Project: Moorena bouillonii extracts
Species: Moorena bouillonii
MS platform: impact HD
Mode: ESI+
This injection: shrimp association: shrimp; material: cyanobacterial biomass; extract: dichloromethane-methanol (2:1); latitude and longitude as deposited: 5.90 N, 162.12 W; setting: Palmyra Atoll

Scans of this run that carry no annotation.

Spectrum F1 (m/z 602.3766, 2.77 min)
abundant (above 33% of base peak): [602.3763]
less abundant (8-33%): [262.1276]
low abundance (below 8%): [166.0647 180.1142 194.1358 204.0861 210.1310 211.1358 232.1170 250.1262 263.1297 362.1862 363.1835 363.2128 478.2889 489.2907 546.3128 556.3719]

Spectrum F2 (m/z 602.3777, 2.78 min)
abundant (above 33% of base peak): [602.3767]
less abundant (8-33%): [210.1303 262.1272 362.1875]
low abundance (below 8%): [100.0816 120.0145 204.0835 211.1369 232.1138 263.1306 348.1683 363.1865 363.2126 381.2289 423.2420 478.2882 489.2876 490.3023]

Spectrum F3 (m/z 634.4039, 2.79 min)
abundant (above 33% of base peak): [225.0571 352.1636 634.4047]
less abundant (8-33%): [210.1309 353.1673 479.2673 632.3897]
low abundance (below 8%): [100.0825 124.9918 156.1163 211.1341 226.0630 232.1134 250.1332 378.1779 480.2744]

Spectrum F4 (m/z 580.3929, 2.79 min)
abundant (above 33% of base peak): [210.1311]
less abundant (8-33%): [211.1333 250.1259 268.1389 532.3702 578.3768]
low abundance (below 8%): [98.0299 100.0815 141.0269 168.0773 194.1335 198.0912 228.1423 322.1936 395.2437 533.3721 537.3515 580.3900]

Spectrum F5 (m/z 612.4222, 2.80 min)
abundant (above 33% of base peak): [100.0832 185.0609 210.1314 312.1702]
less abundant (8-33%): [84.9978 156.1141 157.0627 211.1323 313.1704]
low abundance (below 8%): [103.0113 158.0687 240.1426 284.1724 301.1642 314.1707 549.2458 609.2801 610.2699]

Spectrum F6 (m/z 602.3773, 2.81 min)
abundant (above 33% of base peak): [602.3763]
less abundant (8-33%): [262.1274 362.1857]
low abundance (below 8%): [100.0840 204.0825 210.1319 211.1363 232.1112 248.1092 263.1296 348.1687 349.1699 363.1875 363.2161 432.2733 475.2743 478.2810 489.2875]

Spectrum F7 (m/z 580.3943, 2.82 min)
abundant (above 33% of base peak): [210.1310]
less abundant (8-33%): [211.1342 250.1263 532.3701 578.3764]
low abundance (below 8%): [98.0306 100.0825 141.0283 156.1151 194.1361 198.0937 200.1464 228.1444 268.1375 395.2436 533.3762 537.3521 580.3910]

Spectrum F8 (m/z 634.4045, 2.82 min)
abundant (above 33% of base peak): [225.0562 352.1643 479.2664 634.4036]
less abundant (8-33%): [210.1324]
low abundance (below 8%): [124.9940 156.1170 168.0787 182.1316 211.1336 212.1346 226.0551 232.1159 312.1663 331.1711 353.1700 480.2752 632.3903]

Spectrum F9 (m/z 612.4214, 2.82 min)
abundant (above 33% of base peak): [185.0605 210.1313 312.1692]
less abundant (8-33%): [84.9972 100.0825 156.1158 157.0640 211.1339 284.1741 313.1715 609.2676 610.2769]
low abundance (below 8%): [103.0092 157.1188 186.0635 549.2469 597.2994 609.3843]

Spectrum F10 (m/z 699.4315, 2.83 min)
abundant (above 33% of base peak): [699.4322]
less abundant (8-33%): [210.1323 359.1851 572.3282 697.4980]
low abundance (below 8%): [211.1338 228.1427 315.1946 360.1965 445.2247 459.2463 460.2495 560.3618 573.3337 622.0191 696.4089 696.4617 697.4088]

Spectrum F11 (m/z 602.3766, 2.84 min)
abundant (above 33% of base peak): [602.3760]
less abundant (8-33%): [210.1308 262.1275 348.1693 362.1849]
low abundance (below 8%): [182.0988 211.1342 232.1137 248.1104 249.1133 263.1327 349.1718 363.2191 475.2754 476.2751 478.2871 488.3056 545.2160]

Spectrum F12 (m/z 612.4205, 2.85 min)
abundant (above 33% of base peak): [84.9967 100.0835 185.0609 210.1309 312.1698]
less abundant (8-33%): [156.1154 157.0633 211.1346 284.1733 313.1749 609.2703]
low abundance (below 8%): [103.0087 158.0641 186.0654 200.1472 228.1455 549.2485 610.2724]

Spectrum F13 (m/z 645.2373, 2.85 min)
abundant (above 33% of base peak): [123.0903 159.0705 197.0553 198.0403 210.1314 215.0681 225.0529 394.1784 401.1589 439.1406 457.1517 643.2386]
less abundant (8-33%): [115.9885 243.0635 294.1189 429.1554 521.2781 645.2385]

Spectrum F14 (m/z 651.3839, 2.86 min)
abundant (above 33% of base peak): [394.1780 397.1787 651.3842]
less abundant (8-33%): [210.1305 294.1191 297.1171 365.1479 395.1805 398.1788 521.2818 524.2838 619.3535 648.3837 649.3865]
low abundance (below 8%): [265.0888 295.1205 492.2565 493.2673]

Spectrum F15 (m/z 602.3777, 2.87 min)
abundant (above 33% of base peak): [348.1689 602.3773]
less abundant (8-33%): [210.1307 248.1110 262.1275 349.1718 475.2744]
low abundance (below 8%): [100.0833 211.1321 232.1157 249.1122 250.1247 263.1293 350.1774 362.1826 377.2340 476.2737 478.2839]

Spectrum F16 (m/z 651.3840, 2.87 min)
abundant (above 33% of base peak): [394.1765 651.3835]
less abundant (8-33%): [210.1314 294.1193 297.1192 365.1487 397.1783 492.2531 521.2790 524.2776 619.3609 648.3907 649.3916]
low abundance (below 8%): [265.0892 279.1097 395.1796 398.1794 522.2819]

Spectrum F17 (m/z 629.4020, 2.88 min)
abundant (above 33% of base peak): [210.1311 254.1239]
less abundant (8-33%): [211.1338 481.2870 626.3053]
low abundance (below 8%): [100.0825 112.0113 166.0630 212.1366 225.0569 255.1309 352.1643 479.2672 482.2905 538.2571 539.2582 582.3148 627.3079]

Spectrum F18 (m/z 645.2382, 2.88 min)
abundant (above 33% of base peak): [197.0562 198.0398 210.1318 215.0665 401.1597 439.1414 457.1502 643.2416]
less abundant (8-33%): [123.0908 159.0707 211.1334 225.0524 294.1184 394.1755 403.1579 429.1542 521.2798 645.2369]

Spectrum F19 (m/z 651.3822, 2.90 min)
abundant (above 33% of base peak): [397.1755 651.3849]
less abundant (8-33%): [210.1311 294.1178 297.1168 365.1498 394.1780 395.1795 492.2515 521.2806 524.2816 619.3568 648.3860 649.3878]
low abundance (below 8%): [265.0916 398.1826 522.2874 620.3574]

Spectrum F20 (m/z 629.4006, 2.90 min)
abundant (above 33% of base peak): [210.1309 254.1244]
less abundant (8-33%): [211.1342 225.0593 481.2853]
low abundance (below 8%): [100.0819 112.0098 166.0644 255.1277 268.1774 352.1624 453.2919 479.2686 482.2896 494.2646 582.3110 626.3069 627.3091]

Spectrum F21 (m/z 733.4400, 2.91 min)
abundant (above 33% of base peak): [288.1469]
less abundant (8-33%): [168.0810 210.1320 289.1499 446.2812 695.2347 696.2316]
low abundance (below 8%): [100.0832 158.0950 187.0980 202.0669 300.1683 306.1591 313.2014 430.2377 491.2701 697.2230 733.4461]

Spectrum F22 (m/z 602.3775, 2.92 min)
abundant (above 33% of base peak): [348.1691 602.3770]
less abundant (8-33%): [210.1312 248.1109 349.1726 475.2737]
low abundance (below 8%): [100.0827 125.0698 184.0773 211.1335 232.1152 249.1153 250.1267 262.1289 350.1794 377.2333 476.2786 488.3042]

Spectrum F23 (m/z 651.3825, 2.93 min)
abundant (above 33% of base peak): [397.1777 651.3835]
less abundant (8-33%): [210.1315 294.1185 297.1200 365.1493 394.1786 398.1807 521.2806 524.2771 619.3656 648.3889]
low abundance (below 8%): [100.0805 254.1202 265.0927 395.1807 492.2491 649.3824]

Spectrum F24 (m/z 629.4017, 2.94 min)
abundant (above 33% of base peak): [210.1306]
less abundant (8-33%): [211.1341 225.0574 254.1242]
low abundance (below 8%): [100.0821 182.1328 239.0345 255.1294 323.1839 352.1645 366.1476 479.2672 481.2850 493.2478 539.2564 582.3193 626.3018 627.3129]

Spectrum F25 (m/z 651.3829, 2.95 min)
abundant (above 33% of base peak): [210.1309 397.1758 651.3834]
less abundant (8-33%): [239.0387 250.1254 254.1209 294.1189 297.1182 365.1502 394.1766 419.2849 492.2546 521.2804 524.2792 648.3900 649.3911]
low abundance (below 8%): [178.0974 366.1464]

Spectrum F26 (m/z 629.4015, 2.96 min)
abundant (above 33% of base peak): [210.1313]
less abundant (8-33%): [211.1354 225.0561 254.1230 626.3058]
low abundance (below 8%): [96.0140 100.0823 156.1170 182.1334 196.0798 224.1479 239.0359 323.1854 352.1655 366.1472 479.2709 493.2490 582.3066]

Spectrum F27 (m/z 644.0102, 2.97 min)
abundant (above 33% of base peak): [210.1312]
less abundant (8-33%): [123.0897 159.0713 197.0548 198.0404 211.1333 215.0679 225.0523 239.0383 252.0684 401.1607 403.1534 439.1392 457.1501 644.0092]
low abundance (below 8%): [100.0815 242.1279 458.1502]

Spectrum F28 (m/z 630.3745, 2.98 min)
abundant (above 33% of base peak): [210.1311 352.1639 630.3728]
less abundant (8-33%): [211.1344 225.0565 232.1154 239.0353 366.1443 479.2715 493.2476]
low abundance (below 8%): [100.0823 138.1027 156.1155 182.1334 196.0775 350.1479 376.1632 494.2567]

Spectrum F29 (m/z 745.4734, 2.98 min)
abundant (above 33% of base peak): [745.4773]
less abundant (8-33%): [359.1871 391.2139 459.2446 491.2691]
low abundance (below 8%): [100.0823 123.0539 210.1296 234.0932 492.2833 586.3475 588.3613 598.3377 618.3712 743.4921]

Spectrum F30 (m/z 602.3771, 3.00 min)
abundant (above 33% of base peak): [348.1689 602.3773]
less abundant (8-33%): [248.1109 349.1732 475.2746]
low abundance (below 8%): [100.0835 210.1309 232.1150 249.1152 262.1275 350.1729 362.1848 363.1894 377.2311 476.2755 477.2816 488.3073 489.3047]

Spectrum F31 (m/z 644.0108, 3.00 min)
abundant (above 33% of base peak): [210.1316]
less abundant (8-33%): [100.0837 123.0895 159.0700 197.0558 198.0392 215.0676 225.0538 228.1448 239.0399 242.1237 243.0669 401.1611 403.1536 429.1563 439.1401 457.1510 644.0170]

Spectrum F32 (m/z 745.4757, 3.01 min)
abundant (above 33% of base peak): [745.4745]
less abundant (8-33%): [210.1264 288.1463 359.1848 491.2726]
low abundance (below 8%): [168.0781 186.0914 391.2133 459.2390 460.2422 460.2943 586.3575 602.3806 618.3594 743.4620 743.5070]

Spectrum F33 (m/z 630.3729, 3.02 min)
abundant (above 33% of base peak): [210.1310 225.0569 352.1637 479.2686 630.3733]
less abundant (8-33%): [100.0824 124.9960 211.1357 232.1178 366.1440 376.1654 377.2349 380.1953 480.2752 493.2487]
low abundance (below 8%): [156.1176 182.1318 348.1692]

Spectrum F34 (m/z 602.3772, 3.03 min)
abundant (above 33% of base peak): [348.1696 602.3771]
less abundant (8-33%): [248.1106 262.1273 349.1727 362.1860 475.2736]
low abundance (below 8%): [120.0152 180.1183 210.1321 232.1163 249.1148 263.1318 306.1222 350.1758 363.1897 476.2768 488.3079]

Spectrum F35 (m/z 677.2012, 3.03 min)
abundant (above 33% of base peak): [121.0748 157.0555 197.0558 198.0394 215.0676 225.0524 399.1442 427.1405 435.1213 439.1414 457.1528 641.2230 677.2019]
less abundant (8-33%): [115.9895 243.0638 437.1208 642.2267 643.2227]

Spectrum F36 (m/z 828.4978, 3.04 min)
abundant (above 33% of base peak): [104.0420 156.0792 182.0983 213.1418 258.1927 385.2972 444.1910 571.2931 572.2971 828.4972]
less abundant (8-33%): [128.0828 137.1087 331.1372 359.1369 445.1920 470.3528 513.2756 598.3312]

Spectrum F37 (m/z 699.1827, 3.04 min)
abundant (above 33% of base peak): [663.2057 664.2095 665.2048 699.1819]
less abundant (8-33%): [666.2079]
low abundance (below 8%): [210.1309 345.1651 395.2460 415.1311 417.1287 445.2295 488.1705 619.2137 621.2184 644.0039 667.2157 697.1926 697.4409]

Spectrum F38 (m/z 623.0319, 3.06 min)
abundant (above 33% of base peak): [540.0044 623.0316]
less abundant (8-33%): [331.9433 393.9630 413.9708 415.9666 455.9825 475.9889 477.9857 541.0084 558.0155]
low abundance (below 8%): [269.9226 289.9306 351.9521 353.9478 373.9551 457.9795 478.9825]

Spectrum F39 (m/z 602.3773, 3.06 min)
abundant (above 33% of base peak): [602.3772]
less abundant (8-33%): [248.1100 262.1276 348.1689 362.1856 475.2735]
low abundance (below 8%): [196.1153 210.1297 232.1162 249.1134 263.1328 306.1220 349.1715 350.1769 363.1901 476.2781 488.3094 489.2943]

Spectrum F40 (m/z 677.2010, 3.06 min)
abundant (above 33% of base peak): [121.0743 157.0554 197.0552 198.0394 215.0673 225.0523 243.0651 399.1432 435.1206 439.1411 457.1525 641.2236 677.2001]
less abundant (8-33%): [427.1399 437.1187 463.1177 642.2271 643.2214]

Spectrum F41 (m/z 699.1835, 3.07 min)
abundant (above 33% of base peak): [663.2068 664.2096 665.2039 699.1834]
less abundant (8-33%): [666.2117]
low abundance (below 8%): [210.1324 329.0848 417.1329 445.2275 446.2343 461.1261 619.2125 620.2088 621.2173 644.0107 663.1195 667.2053 697.4295]

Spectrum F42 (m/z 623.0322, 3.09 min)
abundant (above 33% of base peak): [540.0039 623.0316]
less abundant (8-33%): [331.9434 393.9636 413.9720 415.9668 455.9825 475.9899 477.9851 541.0067 558.0156]
low abundance (below 8%): [289.9310 351.9512 457.9777 478.9850]

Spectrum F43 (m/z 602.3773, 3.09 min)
abundant (above 33% of base peak): [362.1853 602.3776]
less abundant (8-33%): [248.1103 262.1280 348.1696 475.2739]
low abundance (below 8%): [183.0413 196.1139 210.1312 249.1145 263.1315 306.1210 349.1724 363.1897 364.1897 476.2785 488.3051 489.2981]

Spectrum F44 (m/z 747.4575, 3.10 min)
abundant (above 33% of base peak): [288.1470]
less abundant (8-33%): [168.0803 186.0925 289.1499 300.1688 460.2976]
low abundance (below 8%): [158.0956 164.0848 242.1234 278.1616 306.1577 347.2088 461.2991 491.2724 492.2747 729.4459 745.4744 747.4585]

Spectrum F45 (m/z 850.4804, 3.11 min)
abundant (above 33% of base peak): [850.4796]
less abundant (8-33%): [593.2761]
low abundance (below 8%): [399.1292 412.1638 444.1914 466.1721 484.1837 485.1848 537.2501 571.2956 594.2795 595.2773 611.2864 612.2925 696.3400 697.3441 747.4144]

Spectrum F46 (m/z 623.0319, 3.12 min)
abundant (above 33% of base peak): [540.0042 623.0319]
less abundant (8-33%): [331.9443 393.9638 413.9704 415.9666 455.9833 475.9899 477.9855 541.0066 558.0148]
low abundance (below 8%): [289.9317 351.9504 353.9472 457.9784 478.9829]

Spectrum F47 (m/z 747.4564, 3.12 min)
abundant (above 33% of base peak): [288.1472]
less abundant (8-33%): [158.0953 168.0807 186.0926 289.1509 300.1697 460.2959]
low abundance (below 8%): [164.0848 278.1622 301.1716 306.1583 347.2090 461.3003 491.2715 492.2747 729.4476 745.4760 747.4574]

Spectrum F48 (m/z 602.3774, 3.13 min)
abundant (above 33% of base peak): [362.1854 602.3765]
less abundant (8-33%): [262.1273 348.1681 363.1906 475.2751]
low abundance (below 8%): [196.1148 210.1304 248.1112 249.1147 263.1311 306.1179 349.1685 364.1982 476.2788 477.2816 488.3095 489.2898]

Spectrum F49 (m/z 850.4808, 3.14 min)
abundant (above 33% of base peak): [850.4804]
less abundant (8-33%): [593.2775]
low abundance (below 8%): [399.1290 412.1618 444.1901 466.1736 484.1854 485.1884 486.1837 537.2494 571.2932 594.2797 595.2780 611.2898 612.2910 696.3423 697.3433]

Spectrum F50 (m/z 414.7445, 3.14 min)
abundant (above 33% of base peak): [100.0828 104.0419 137.1078 182.0433 331.1375 359.1337]
less abundant (8-33%): [121.0381 126.9951 150.0679 154.0452 182.0974 183.0460 258.1916 332.1403 343.2476 360.1373 385.2985]
low abundance (below 8%): [264.1092]

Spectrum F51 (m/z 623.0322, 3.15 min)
abundant (above 33% of base peak): [540.0041 623.0314]
less abundant (8-33%): [331.9443 393.9631 413.9708 415.9653 455.9824 475.9891 477.9853 541.0070 558.0150]
low abundance (below 8%): [269.9245 289.9312 351.9523 353.9453 457.9774 478.9842]

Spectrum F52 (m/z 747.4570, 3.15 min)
abundant (above 33% of base peak): [288.1472]
less abundant (8-33%): [158.0949 168.0807 186.0922 289.1507 300.1688 460.2976 491.2734]
low abundance (below 8%): [139.0865 164.0854 257.1716 278.1631 306.1599 347.2074 492.2737 729.4451 745.4745 747.4583]

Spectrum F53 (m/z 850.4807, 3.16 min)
abundant (above 33% of base peak): [850.4805]
less abundant (8-33%): [593.2770]
low abundance (below 8%): [359.1351 399.1284 412.1609 444.1902 466.1732 484.1856 485.1897 571.2925 594.2791 595.2783 611.2879 612.2901 696.3424 697.3459]

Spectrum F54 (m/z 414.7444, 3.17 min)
abundant (above 33% of base peak): [100.0828 104.0418 137.1077 182.0432 331.1375 359.1338]
less abundant (8-33%): [121.0383 126.9955 150.0678 154.0457 182.0974 183.0467 258.1919 332.1405 343.2502 360.1381 385.2989]
low abundance (below 8%): [264.1083]

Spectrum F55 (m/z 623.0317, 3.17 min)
abundant (above 33% of base peak): [540.0048 623.0323]
less abundant (8-33%): [331.9442 393.9641 413.9717 415.9673 455.9838 475.9911 477.9864 541.0062 558.0146]
low abundance (below 8%): [289.9310 291.9268 351.9518 457.9787]

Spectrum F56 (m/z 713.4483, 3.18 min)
abundant (above 33% of base peak): [713.4478]
less abundant (8-33%): [359.1865 459.2422]
low abundance (below 8%): [100.0828 180.0446 210.1311 211.1343 228.1418 262.1276 280.1017 303.1206 360.1896 361.1958 403.1776 460.2453 461.2505 586.3459 587.3481]

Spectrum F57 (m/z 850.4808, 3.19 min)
abundant (above 33% of base peak): [850.4808]
less abundant (8-33%): [593.2769]
low abundance (below 8%): [399.1299 412.1611 444.1906 466.1728 484.1845 485.1866 537.2484 571.2934 594.2807 595.2790 611.2875 612.2897 696.3428 697.3467 698.3477]

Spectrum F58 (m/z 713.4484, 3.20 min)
abundant (above 33% of base peak): [713.4478]
less abundant (8-33%): [359.1862 459.2421]
low abundance (below 8%): [100.0828 180.0440 210.1311 211.1338 222.1299 262.1287 303.1199 360.1891 361.1942 403.1762 460.2458 461.2486 586.3456 587.3463 588.3499]

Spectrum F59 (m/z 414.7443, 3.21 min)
abundant (above 33% of base peak): [100.0828 104.0419 137.1078 182.0432 331.1375 359.1337]
less abundant (8-33%): [121.0383 126.9955 150.0680 154.0457 182.0972 183.0466 258.1919 332.1410 360.1380 385.2982]
low abundance (below 8%): [101.0865 343.2499]

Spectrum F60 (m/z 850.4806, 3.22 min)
abundant (above 33% of base peak): [850.4804]
less abundant (8-33%): [593.2764]
low abundance (below 8%): [399.1296 412.1612 444.1919 466.1730 484.1844 485.1882 537.2491 571.2941 594.2800 595.2795 611.2867 612.2891 696.3417 697.3456]
